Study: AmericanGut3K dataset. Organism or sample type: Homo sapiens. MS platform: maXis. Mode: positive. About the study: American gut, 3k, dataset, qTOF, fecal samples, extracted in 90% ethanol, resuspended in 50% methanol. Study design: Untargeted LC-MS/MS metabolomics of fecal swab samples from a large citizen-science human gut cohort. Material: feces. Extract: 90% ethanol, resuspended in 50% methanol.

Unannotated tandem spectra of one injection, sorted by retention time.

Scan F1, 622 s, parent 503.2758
# m/z,Abundance
106.9658,7
235.0768,4
242.2836,8
309.2243,6
342.1993,6
365.9776,5
418.9806,6
457.2779,13
458.2838,8
461.0006,8
478.8179,5
501.3404,19
501.3743,12
503.2814,100

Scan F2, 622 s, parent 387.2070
# m/z,Abundance
90.9772,3
226.9211,5
240.9825,5
249.1025,3
298.2828,3
320.9402,3
339.3493,3
341.1042,3
341.1916,5
371.2369,4
384.9387,5
385.1940,4
385.2560,29
387.2014,100

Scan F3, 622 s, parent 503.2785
# m/z,Abundance
231.9701,4
366.9640,4
399.2334,4
400.2301,7
437.1209,4
437.2156,4
457.2805,12
458.2576,4
459.1884,4
464.9806,5
469.2363,4
501.3309,19
501.3706,12
503.2817,100

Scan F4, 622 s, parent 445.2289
# m/z,Abundance
90.9742,38
133.0789,38
149.0188,33
158.9612,27
177.1091,33
196.1415,41
243.9323,31
275.9387,27
277.0667,60
299.1583,47
399.2342,100
400.2451,33
443.2456,40
443.3020,92

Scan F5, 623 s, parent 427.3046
# m/z,Abundance
90.9781,10
120.9678,5
137.0981,3
158.9617,4
190.9653,3
209.9098,4
217.2098,3
357.1993,3
358.2061,4
383.3281,3
425.2599,3
425.3314,5
427.3063,100

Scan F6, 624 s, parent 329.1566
# m/z,Abundance
90.9773,9
134.0182,6
162.0153,6
190.8945,6
190.9706,6
207.1241,5
214.9884,9
233.8741,7
262.1204,5
269.2791,6
283.1487,6
285.1122,6
286.9818,7
329.1552,100

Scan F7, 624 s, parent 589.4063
# m/z,Abundance
80.9191,6
99.0807,8
324.8998,9
411.1277,9
417.2198,6
443.3016,7
449.2456,11
523.5511,11
586.8715,9
586.9167,6
587.4002,20
587.4454,13
587.5495,100
589.3992,52

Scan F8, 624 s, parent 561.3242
# m/z,Abundance
90.9662,5
158.9635,6
254.2857,4
282.2822,6
330.8418,5
422.9403,5
515.3254,16
516.3286,4
519.2631,5
542.8336,4
559.3781,83
559.4548,4
559.5181,60
561.3280,100

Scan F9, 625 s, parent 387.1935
# m/z,Abundance
90.9773,6
162.0551,4
198.0575,5
234.1162,3
245.0107,6
269.9645,3
283.1469,5
294.3167,3
341.1931,10
355.2312,3
371.2247,5
385.2539,27
387.1984,100

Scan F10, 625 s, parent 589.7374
# m/z,Abundance
87.0441,12
210.1246,10
256.9766,9
270.0154,17
282.1535,10
310.3243,9
375.2233,11
402.3628,13
447.3117,9
486.0421,9
487.3090,9
586.3958,9
587.5479,100
589.7369,62

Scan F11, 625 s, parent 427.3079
# m/z,Abundance
133.0872,5
184.2139,6
190.9049,6
216.0908,4
243.7734,5
258.9599,5
330.8724,6
358.9583,4
381.2976,3
424.4889,8
425.1931,4
425.4654,4
425.4901,10
427.3031,100

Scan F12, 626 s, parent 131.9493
# m/z,Abundance
86.0958,13
115.7794,3
121.9656,100

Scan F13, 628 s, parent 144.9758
# m/z,Abundance
121.9662,100
122.9685,1
123.9657,2
131.9617,50
132.9659,1
133.9601,1

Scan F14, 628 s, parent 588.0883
# m/z,Abundance
81.0301,89
91.0525,50
115.1161,100
173.1522,52
216.9672,47
243.1743,77
255.1492,48
301.2220,71
311.2296,47
447.2997,42
482.8357,60
504.3643,52
522.7816,60
585.4530,48

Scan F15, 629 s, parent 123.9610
# m/z,Abundance
84.0610,4
123.9635,100

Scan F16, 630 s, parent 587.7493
# m/z,Abundance
81.0301,68
90.9028,36
162.1275,31
174.1604,32
214.1465,35
216.9212,36
283.2804,100
284.2898,52
288.2210,33
301.2230,36
301.7302,47
359.7696,32
482.4940,46
539.5361,57
